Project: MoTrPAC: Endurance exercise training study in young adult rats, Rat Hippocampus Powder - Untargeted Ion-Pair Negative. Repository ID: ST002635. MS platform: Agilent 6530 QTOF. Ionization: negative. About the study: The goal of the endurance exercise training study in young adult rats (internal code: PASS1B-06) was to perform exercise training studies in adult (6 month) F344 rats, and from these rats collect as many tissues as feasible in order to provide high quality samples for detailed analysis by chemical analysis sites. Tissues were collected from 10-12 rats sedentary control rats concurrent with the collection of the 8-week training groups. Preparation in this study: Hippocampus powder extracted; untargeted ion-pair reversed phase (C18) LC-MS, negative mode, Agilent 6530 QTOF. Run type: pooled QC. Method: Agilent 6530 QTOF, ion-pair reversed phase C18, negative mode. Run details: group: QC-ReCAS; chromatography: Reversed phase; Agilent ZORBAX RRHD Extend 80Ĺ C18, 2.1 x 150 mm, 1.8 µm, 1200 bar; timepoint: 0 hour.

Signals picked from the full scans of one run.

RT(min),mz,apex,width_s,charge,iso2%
13.46,585.328,9.1e2,6,-,-
13.46,581.027,9.1e2,10,-,-
13.46,656.041,8.8e2,11,-,-
13.46,925.036,8.5e2,9,-,-
13.46,660.049,8.2e2,9,-,-
13.46,890.060,7.4e2,14,-,-
13.46,876.043,7.1e2,10,-,-
13.47,741.044,2.2e3,46,-,-
13.47,721.039,2.1e3,19,-,-
13.47,791.043,2.0e3,46,-,-
13.47,815.052,1.9e3,27,-,-
13.47,707.039,1.8e3,24,1,89
13.47,687.032,1.5e3,12,-,-
13.47,725.047,1.5e3,19,-,-
13.47,915.053,1.5e3,22,-,-
13.47,631.029,1.4e3,8,-,-
13.47,857.059,1.3e3,7,-,-
13.47,710.041,1.2e3,31,-,-
13.47,913.054,1.1e3,15,-,-
13.47,587.017,1.1e3,16,-,-
13.47,935.064,1.1e3,11,-,-
13.47,947.079,1.1e3,12,-,-
13.47,967.061,9.9e2,20,-,-
13.47,897.114,9.9e2,7,-,-
13.47,636.014,8.4e2,20,-,-
13.47,614.031,7.5e2,8,-,-
13.47,989.050,7.3e2,8,-,-
13.49,787.049,2.1e3,47,-,-
13.49,869.057,2.1e3,40,-,-
13.49,833.049,1.9e3,25,1,-
13.49,751.042,1.9e3,43,1,-
13.49,761.049,1.8e3,12,1,-
13.49,837.044,1.7e3,17,-,-
13.49,811.043,1.6e3,28,-,-
13.49,712.046,1.5e3,25,-,-
13.49,697.036,1.5e3,9,-,-
13.49,863.056,1.4e3,49,-,-
13.49,955.062,1.3e3,27,-,-
13.49,692.051,1.2e3,5,-,-
13.49,647.035,1.1e3,14,-,-
13.49,619.032,9.7e2,12,-,-
13.49,943.063,9.3e2,30,1,-
13.49,961.066,8.6e2,6,1,-
13.49,694.033,7.7e2,10,-,-
13.51,841.047,1.8e3,43,1,-
13.51,669.028,1.6e3,12,-,-
13.51,925.064,1.3e3,16,-,-
13.51,949.062,1.3e3,25,-,-
13.51,919.049,1.3e3,20,-,-
13.51,905.053,1.2e3,19,-,-
13.51,511.016,1.1e3,16,-,-
13.51,736.062,8.8e2,6,-,-
13.51,991.066,8.0e2,14,-,-
13.51,611.038,7.4e2,9,-,-
13.52,769.042,1.8e3,27,-,-
13.52,723.040,1.7e3,52,-,-
13.52,829.054,1.7e3,31,-,-
13.52,689.038,1.7e3,10,-,-
13.52,855.049,1.7e3,24,-,-
13.52,693.041,1.7e3,30,-,-
13.52,683.033,1.6e3,39,1,-
13.52,893.057,1.6e3,27,-,-
13.52,653.029,1.4e3,20,-,-
13.52,917.065,1.3e3,17,1,-
13.52,899.057,1.3e3,19,-,-
13.52,617.021,1.2e3,19,-,-
13.52,774.057,1.2e3,7,-,-
13.52,718.040,1.2e3,20,-,-
13.52,649.026,1.1e3,15,-,-
13.52,854.049,1.1e3,24,-,-
13.52,913.071,1.1e3,8,-,-
13.52,923.055,1.1e3,8,-,-
13.52,464.301,1.0e3,6,-,-
13.52,642.055,9.8e2,12,-,-
13.52,674.041,9.8e2,23,-,-
13.52,804.060,9.7e2,9,-,-
13.52,750.045,9.6e2,12,-,-
13.52,664.033,9.4e2,5,-,-
13.52,946.072,7.0e2,12,-,-
13.54,743.047,1.8e3,12,-,-
13.54,763.038,1.7e3,31,1,-
13.54,695.036,1.6e3,30,1,-
13.54,784.064,1.6e3,9,-,-
13.54,843.056,1.6e3,39,-,-
13.54,633.030,1.5e3,27,-,-
13.54,659.039,1.4e3,25,-,-
13.54,527.298,1.3e3,7,-,-
13.54,931.061,1.1e3,21,-,-
13.54,577.022,1.0e3,8,-,-
13.54,961.047,9.6e2,7,-,-
13.54,692.039,8.4e2,6,-,-
13.54,613.037,7.4e2,9,-,-
13.56,316.921,2.4e3,14,-,-
13.56,767.052,2.1e3,20,-,-
13.56,781.048,1.9e3,33,-,-
13.56,785.051,1.8e3,38,-,-
13.56,793.042,1.8e3,33,-,-
13.56,873.060,1.5e3,17,-,-
13.56,633.038,1.4e3,7,-,-
13.56,901.047,1.3e3,11,-,-
13.56,706.035,1.3e3,10,-,-
13.56,766.053,1.2e3,13,-,-
13.56,651.027,1.2e3,6,-,-
13.56,678.042,1.1e3,8,-,-
13.56,790.035,1.1e3,8,-,-
13.56,963.046,9.7e2,8,-,-
13.56,886.053,9.6e2,13,-,-
13.56,646.032,9.3e2,13,-,-
13.56,902.038,8.8e2,10,-,-
13.56,973.065,8.2e2,22,-,-
13.57,447.134,2.2e3,8,-,-
13.57,801.046,1.9e3,53,-,-
13.57,803.046,1.9e3,40,-,-
13.57,715.040,1.9e3,23,1,-
13.57,849.058,1.8e3,28,-,-
13.57,679.037,1.8e3,49,-,-
13.57,819.047,1.8e3,25,1,105
13.57,775.047,1.7e3,34,-,-
13.57,883.060,1.6e3,10,-,-
13.57,728.052,1.5e3,12,-,-
13.57,681.029,1.4e3,13,-,-
13.57,901.062,1.3e3,36,-,-
13.57,740.042,1.3e3,34,-,-
13.57,840.056,1.3e3,15,-,-
13.57,132.924,1.2e3,21,-,-
13.57,746.037,1.2e3,9,-,-
13.57,921.060,1.1e3,10,-,-
13.57,716.039,1.1e3,21,-,-
13.57,682.030,1.0e3,14,-,-
13.57,686.025,1.0e3,11,-,-
13.57,667.039,1.0e3,4,-,-
13.57,770.052,9.7e2,10,-,-
13.57,937.046,7.7e2,6,-,-
13.57,617.089,7.2e2,7,-,-
13.59,759.036,2.2e3,20,-,-
13.59,805.051,1.7e3,21,-,-
13.59,713.031,1.6e3,8,-,-
13.59,704.052,1.5e3,11,-,-
13.59,871.054,1.5e3,42,-,-
13.59,671.026,1.3e3,26,-,-
13.59,780.046,1.2e3,28,-,-
13.59,854.071,1.1e3,8,-,-
13.59,690.034,1.0e3,8,-,-
13.59,884.075,9.4e2,9,-,-
13.61,797.049,1.8e3,36,-,-
13.61,703.039,1.3e3,11,-,-
13.61,913.052,1.2e3,12,-,-
13.61,880.055,1.0e3,8,-,-
13.61,882.058,9.9e2,23,-,-
13.61,874.067,9.9e2,14,-,-
13.61,982.030,9.4e2,9,-,-
13.61,670.038,8.4e2,6,-,-
13.62,739.040,2.0e3,45,-,-
13.62,809.041,1.9e3,43,-,-
13.62,725.048,1.8e3,5,-,-
13.62,875.058,1.8e3,26,-,-
13.62,867.058,1.8e3,20,-,-
13.62,729.041,1.7e3,50,-,-
13.62,889.056,1.5e3,30,-,-
13.62,870.068,1.3e3,30,-,-
13.62,874.048,1.2e3,14,-,-
13.62,637.022,1.1e3,14,-,-
13.62,880.071,1.1e3,15,-,-
13.62,627.029,1.0e3,11,-,-
13.62,782.060,9.8e2,5,-,-
13.62,613.022,9.2e2,15,-,-
13.62,906.062,8.0e2,7,-,-
13.62,607.028,7.1e2,13,-,-
13.62,930.062,6.8e2,10,-,-
13.64,773.043,1.9e3,42,1,-
13.64,675.034,1.6e3,54,-,-
13.64,647.022,1.6e3,4,-,-
13.64,835.050,1.6e3,50,-,-
13.64,792.056,1.5e3,33,-,-
13.64,859.053,1.5e3,18,1,104
13.64,855.058,1.5e3,10,-,-
13.64,863.075,1.4e3,10,-,-
13.64,897.058,1.3e3,37,1,-
13.64,629.022,1.3e3,12,-,-
13.64,663.020,1.3e3,8,-,-
13.64,734.037,1.2e3,21,-,-
13.64,891.060,1.1e3,20,-,-
13.64,802.051,1.1e3,18,-,-
13.64,838.069,1.1e3,14,-,-
13.64,915.069,1.1e3,12,1,-
13.64,888.063,1.1e3,9,-,-
13.64,680.048,1.0e3,16,-,-
13.64,995.974,8.4e2,17,-,-
13.64,977.058,8.4e2,15,1,100
13.64,636.013,7.6e2,14,-,-
13.66,448.173,2.5e3,7,-,-
13.66,779.048,2.2e3,36,-,-
13.66,827.048,2.2e3,14,1,-
13.66,789.046,2.1e3,26,-,-
13.66,847.049,1.9e3,29,-,-
13.66,768.059,1.8e3,18,-,-
13.66,731.035,1.7e3,32,-,-
13.66,699.028,1.4e3,19,-,-
13.66,359.186,1.4e3,7,-,-
13.66,808.043,1.3e3,18,-,-
13.66,923.069,1.2e3,10,-,-
13.66,430.292,1.1e3,7,-,-
13.66,896.057,1.1e3,12,-,-
13.66,744.053,9.8e2,8,-,-
13.66,912.052,8.3e2,12,-,-
13.66,995.066,6.6e2,9,-,-
13.67,362.158,2.5e3,8,-,-
13.67,765.042,2.1e3,47,-,-
13.67,793.053,2.1e3,16,-,-
13.67,743.036,2.1e3,26,-,-
13.67,777.041,2.0e3,34,-,-
13.67,831.054,1.9e3,21,-,-
13.67,763.047,1.8e3,21,-,-
13.67,701.037,1.6e3,14,-,-
13.67,885.057,1.4e3,34,-,-
13.67,639.017,1.3e3,6,-,-
13.67,814.053,1.3e3,32,-,-
13.67,750.063,1.2e3,14,-,-
13.67,774.063,1.2e3,14,-,-
13.67,444.164,1.1e3,7,-,-
13.67,905.069,1.1e3,8,-,-
13.67,690.047,1.0e3,12,-,-
13.67,927.075,9.2e2,11,-,-
13.67,472.003,8.4e2,17,-,-
13.67,1088.992,7.3e2,6,-,-
13.67,970.066,7.3e2,9,-,-
13.67,950.052,6.7e2,8,-,-
13.69,727.036,2.0e3,36,-,-
13.69,839.056,1.9e3,28,-,-
13.69,795.036,1.8e3,21,-,-
13.69,799.048,1.7e3,32,-,-
13.69,772.051,1.5e3,24,-,-
13.69,816.055,1.4e3,14,-,-
13.69,691.019,1.4e3,15,-,-
13.69,804.046,1.3e3,18,-,-
13.69,705.029,1.3e3,14,-,-
13.69,451.306,1.3e3,5,-,-
13.69,876.057,1.1e3,12,-,-
13.69,908.072,1.1e3,26,-,-
13.69,900.059,1.0e3,18,-,-
13.69,597.015,1.0e3,11,-,-
13.69,954.052,8.9e2,29,-,-
13.69,392.289,8.8e2,6,-,-
13.69,686.055,8.2e2,10,-,-
13.69,945.054,7.9e2,7,-,-
13.69,1029.039,6.8e2,10,-,-
13.71,745.033,2.0e3,16,-,-
13.71,757.040,2.0e3,48,-,-
13.71,800.046,1.9e3,27,-,-
13.71,853.052,1.8e3,43,-,-
13.71,733.033,1.8e3,25,-,-
13.71,825.050,1.8e3,41,-,-
13.71,796.045,1.6e3,28,-,-
13.71,824.051,1.4e3,36,-,-
13.71,696.041,1.1e3,6,-,-
13.71,856.051,1.1e3,19,-,-
13.71,858.052,1.1e3,14,-,-
13.71,926.053,9.9e2,13,-,-
13.72,747.035,2.0e3,24,1,-
13.72,711.034,1.7e3,9,-,-
13.72,837.050,1.6e3,18,-,-
13.72,834.055,1.6e3,31,-,-
13.72,737.040,1.5e3,22,-,-
13.72,843.047,1.5e3,22,-,-
13.72,687.026,1.3e3,5,-,-
13.72,762.054,1.3e3,11,-,-
13.72,738.049,1.2e3,18,-,-
13.72,859.063,1.2e3,7,-,-
13.72,886.064,1.2e3,17,-,-
13.72,760.049,1.2e3,13,-,-
13.72,647.032,1.0e3,11,-,-
13.72,692.051,9.9e2,12,-,-
13.72,906.053,9.4e2,13,-,-
13.72,704.033,8.9e2,6,-,-
13.72,1005.071,8.2e2,7,-,-
13.72,959.075,7.6e2,17,-,-
13.72,981.954,7.6e2,6,-,-
13.74,793.042,1.6e3,13,-,-
13.74,871.629,1.5e3,4,-,-
13.74,277.181,1.4e3,11,-,-
13.74,780.053,1.4e3,17,-,-
13.74,901.082,1.2e3,8,-,-
13.74,872.056,1.1e3,6,-,-
13.74,850.052,1.1e3,23,-,-
13.74,625.035,8.9e2,16,-,-
13.74,925.050,8.9e2,9,-,-
13.74,966.082,8.6e2,6,-,-
13.74,965.056,8.4e2,12,-,-
13.74,1007.064,7.3e2,8,-,-
13.76,829.042,1.7e3,14,-,-
13.76,811.045,1.7e3,22,-,-
13.76,775.032,1.7e3,8,-,-
13.76,761.047,1.6e3,18,-,-
13.76,794.042,1.6e3,20,-,-
13.76,715.028,1.6e3,7,-,-
13.76,758.047,1.5e3,26,-,-
13.76,793.578,1.4e3,7,-,-
13.76,798.058,1.4e3,32,-,-
13.76,846.043,1.3e3,18,-,-
13.76,669.024,1.3e3,11,-,-
13.76,790.059,1.3e3,12,-,-
13.76,883.073,1.2e3,10,-,-
13.76,832.592,1.2e3,5,-,-
13.76,864.060,1.2e3,13,-,-
13.76,742.046,1.2e3,9,-,-
13.76,754.075,1.1e3,8,-,-
13.76,661.028,1.1e3,6,-,-
13.76,857.039,1.0e3,14,-,-
13.76,927.045,1.0e3,5,-,-
13.76,677.037,9.7e2,10,-,-
13.76,703.366,9.3e2,5,-,-
13.76,768.073,8.7e2,8,-,-
13.76,468.285,8.5e2,6,-,-
13.76,763.524,8.3e2,4,-,-
13.76,688.045,7.7e2,11,-,-
13.76,969.060,6.9e2,10,-,-
13.76,1004.029,6.5e2,12,-,-
13.77,995.656,1.7e3,5,1,-
13.77,756.048,1.4e3,7,-,-
13.77,835.567,1.4e3,6,-,-
13.77,782.480,1.4e3,8,-,-
13.77,804.526,1.4e3,6,-,-
13.77,567.391,1.2e3,7,-,-
13.77,844.054,1.2e3,23,-,-
13.77,877.060,1.2e3,11,-,-
13.77,907.067,1.1e3,11,-,-
13.77,903.055,1.1e3,21,-,-
13.77,793.520,1.0e3,6,-,-
13.77,914.072,1.0e3,40,-,-
13.77,689.025,9.8e2,18,-,-
13.77,678.010,7.8e2,15,-,-
13.77,971.056,7.1e2,6,-,-
13.77,991.060,7.0e2,12,-,-
13.77,940.066,6.5e2,7,-,-
13.79,796.495,1.9e3,8,1,-
13.79,231.944,1.7e3,28,-,-
13.79,855.065,1.6e3,5,1,69
13.79,838.055,1.5e3,9,-,-
13.79,806.052,1.5e3,38,-,-
13.79,852.055,1.5e3,21,-,-
13.79,713.028,1.4e3,5,-,-
13.79,778.061,1.3e3,6,-,-
13.79,752.048,1.2e3,25,-,-
13.79,854.050,1.2e3,37,-,-
13.79,842.060,1.1e3,13,-,-
13.79,643.016,1.1e3,6,-,-
13.79,766.055,1.1e3,12,-,-
13.79,790.043,1.1e3,17,2,-
13.79,651.026,1.0e3,22,-,-
13.79,888.046,1.0e3,12,-,-
13.79,738.036,1.0e3,22,-,-
13.79,889.066,9.9e2,8,-,-
13.79,525.269,9.8e2,5,-,-
13.79,924.055,8.6e2,7,-,-
13.79,554.006,8.5e2,27,-,-
13.79,945.076,8.4e2,10,-,-
13.79,63.994,8.3e2,5,-,-
13.79,928.061,7.6e2,7,-,-
13.81,823.046,1.9e3,23,-,-
13.81,819.059,1.3e3,15,-,-
13.81,826.034,1.3e3,9,-,-
13.81,776.056,1.2e3,9,-,-
13.81,840.045,1.2e3,11,-,-
13.81,885.050,1.2e3,11,-,-
13.81,716.061,9.4e2,9,-,-
13.81,637.022,9.3e2,5,-,-
13.81,961.066,8.6e2,10,-,-
13.82,783.056,1.7e3,6,-,-
13.82,788.052,1.5e3,24,-,-
13.82,787.058,1.5e3,8,-,-
13.82,832.057,1.3e3,36,-,-
13.82,781.033,1.3e3,10,-,-
13.82,910.057,1.2e3,21,-,-
13.82,677.021,1.1e3,9,-,-
13.82,707.029,1.0e3,17,-,-
13.82,746.041,1.0e3,17,-,-
13.82,874.081,9.6e2,18,-,-
13.82,710.037,9.3e2,6,-,-
13.82,633.020,8.9e2,11,-,-
13.82,956.083,7.2e2,8,-,-
13.82,997.052,7.0e2,6,-,-
13.84,813.050,1.6e3,12,-,-
13.84,833.050,1.5e3,13,-,-
13.84,828.063,1.4e3,18,-,-
13.84,836.058,1.4e3,9,-,-
13.84,866.064,1.2e3,31,-,-
13.84,891.048,1.1e3,10,1,-
13.84,687.031,1.1e3,13,-,-
13.84,707.044,1.1e3,8,-,-
13.84,884.058,1.1e3,32,-,-
13.84,750.029,1.0e3,10,-,-
13.84,904.074,9.3e2,7,-,-
13.84,709.020,9.2e2,10,-,-
13.84,726.048,8.9e2,10,-,-
13.84,914.061,7.8e2,12,-,-
13.84,946.066,7.7e2,14,-,-
13.86,789.042,1.9e3,8,-,-
13.86,887.624,1.4e3,5,-,-
13.86,761.036,1.4e3,14,1,-
13.86,693.036,1.3e3,6,-,-
